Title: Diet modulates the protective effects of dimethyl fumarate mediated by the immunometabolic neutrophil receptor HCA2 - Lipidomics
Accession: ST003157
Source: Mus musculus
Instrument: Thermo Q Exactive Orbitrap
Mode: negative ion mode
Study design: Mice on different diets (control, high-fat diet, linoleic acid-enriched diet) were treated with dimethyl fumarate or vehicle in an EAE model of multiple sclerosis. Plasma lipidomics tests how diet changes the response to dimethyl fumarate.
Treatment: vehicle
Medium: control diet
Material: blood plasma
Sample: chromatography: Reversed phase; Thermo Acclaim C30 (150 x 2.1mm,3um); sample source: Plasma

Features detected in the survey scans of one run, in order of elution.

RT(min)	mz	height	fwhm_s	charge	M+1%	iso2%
12.50	932.9147	7.7e4	14	2	87	-
12.50	2293.4945	7.5e4	14	-	-	-
12.50	1062.5877	7.3e4	29	-	-	-
12.50	2052.1506	6.6e4	14	-	-	-
12.50	877.5844	6.3e4	28	-	-	-
12.50	997.5732	5.4e4	20	-	-	-
12.50	1400.8766	5.4e4	12	-	-	-
12.50	1222.5644	5.3e4	22	-	-	-
12.50	873.6730	4.8e4	22	-	-	-
12.50	929.5852	4.0e4	28	-	-	-
12.50	1388.5119	3.8e4	17	-	-	-
12.50	995.6042	3.8e4	14	-	-	-
12.50	1562.1554	3.7e4	18	-	-	-
12.55	844.5548	2.3e5	11	-	-	-
12.55	1464.8984	2.2e5	15	1	82	-
12.55	1086.5908	1.4e5	22	1	62	-
12.55	1252.5349	1.3e5	23	1	72	-
12.55	1180.5529	6.1e4	17	-	-	-
12.55	1130.5762	6.0e4	20	-	-	-
12.55	1106.5315	5.8e4	17	-	-	-
12.55	1198.5656	4.8e4	17	-	-	-
12.55	1110.5440	3.6e4	17	-	-	-
12.60	498.7854	7.7e4	22	-	-	-
12.60	512.8011	7.4e4	26	-	-	-
12.63	810.6049	5.6e5	27	1	48	13
12.63	702.5469	1.9e5	27	1	35	-
12.63	725.5606	1.6e5	9	-	-	-
12.68	769.6249	6.6e5	16	1	69	29
12.68	965.6223	3.8e5	16	1	55	-
12.68	892.6463	3.2e5	16	1	57	-
12.68	1033.6105	2.5e5	13	1	54	-
12.68	501.4328	2.0e5	10	-	-	-
12.68	1101.5967	1.7e5	13	-	-	-
12.68	1169.5845	1.0e5	13	-	-	-
12.68	822.5717	9.8e4	13	-	-	-
12.71	906.6257	6.3e5	17	1	56	-
12.71	610.5430	5.0e5	15	-	-	-
12.71	1489.8731	3.9e5	12	-	-	-
12.71	1658.8397	3.2e5	12	1	105	47
12.71	564.5372	3.2e5	12	-	-	-
12.71	1277.8118	2.9e5	14	1	64	22
12.71	1557.8609	2.2e5	13	-	-	-
12.71	1536.8789	1.6e5	12	1	65	-
12.71	714.5108	1.5e5	12	-	-	-
12.71	1373.8525	1.1e5	10	-	-	-
12.71	862.5991	9.8e4	14	-	-	-
12.71	1497.8853	9.8e4	10	-	-	-
12.71	1604.8686	9.3e4	12	-	-	-
12.71	974.6132	8.5e4	14	-	-	-
12.71	311.2023	4.7e4	28	-	-	-
12.77	942.5691	6.9e5	15	1	47	-
12.77	1010.5558	4.2e5	15	1	57	-
12.77	908.6398	4.1e5	37	1	62	16
12.77	848.6207	3.7e5	21	1	46	-
12.77	939.6056	3.2e5	15	1	52	-
12.77	1078.5440	2.6e5	15	1	61	-
12.77	2217.4621	2.3e5	12	-	-	-
12.77	1007.5954	2.1e5	15	1	56	-
12.77	1075.5795	1.3e5	9	-	-	-
12.77	1214.5214	9.8e4	12	-	-	-
12.77	2019.1464	5.1e4	16	-	-	-
12.83	884.5990	3.3e5	16	1	46	-
12.83	2242.4763	2.8e5	16	1	123	73
12.83	862.5189	2.5e5	12	-	-	-
12.83	1438.8809	1.9e5	16	1	100	-
12.83	952.5903	1.4e5	12	-	-	-
12.83	820.6111	1.3e5	15	-	-	-
12.83	2310.4591	1.0e5	15	1	139	-
12.83	1143.7456	9.0e4	13	-	-	-
12.88	361.1637	5.0e5	47	1	22	-
12.88	1594.1975	4.4e5	15	1	89	54
12.88	756.5927	3.7e5	16	1	50	-
12.88	1514.1519	3.1e5	15	-	-	-
12.88	756.5557	2.9e5	12	-	-	-
12.88	794.5716	2.7e5	15	-	-	-
12.88	1662.1829	2.7e5	15	1	101	69
12.88	888.5347	2.7e5	15	1	49	-
12.88	1730.1714	2.3e5	12	1	90	-
12.88	1591.2411	2.1e5	12	1	82	-
12.88	746.5158	1.8e5	12	-	-	-
12.88	812.5816	1.6e5	15	-	-	-
12.88	1659.2273	1.4e5	25	1	84	53
12.88	760.5867	1.2e5	18	-	-	-
12.88	1685.2430	1.0e5	22	-	-	-
12.88	1795.1996	9.5e4	12	1	85	-
12.88	1727.2193	9.1e4	26	1	142	-
12.88	1816.1495	8.3e4	22	-	-	-
12.88	609.3417	5.9e4	31	-	-	-
12.93	832.5259	4.9e5	19	1	52	-
12.93	914.6134	3.6e5	22	1	64	26
12.93	1540.1666	3.3e5	12	1	110	-
12.93	832.5435	3.2e5	19	-	-	-
12.93	1486.9010	2.8e5	16	1	78	-
12.93	1605.2236	1.8e5	12	-	-	-
12.93	1608.1500	1.8e5	12	1	101	-
12.93	1617.2545	1.5e5	19	1	99	-
12.93	1046.5257	1.4e5	25	-	-	-
12.93	962.5692	1.3e5	19	-	-	-
12.93	917.5857	1.3e5	25	1	63	-
12.93	1677.1437	1.2e5	12	1	116	-
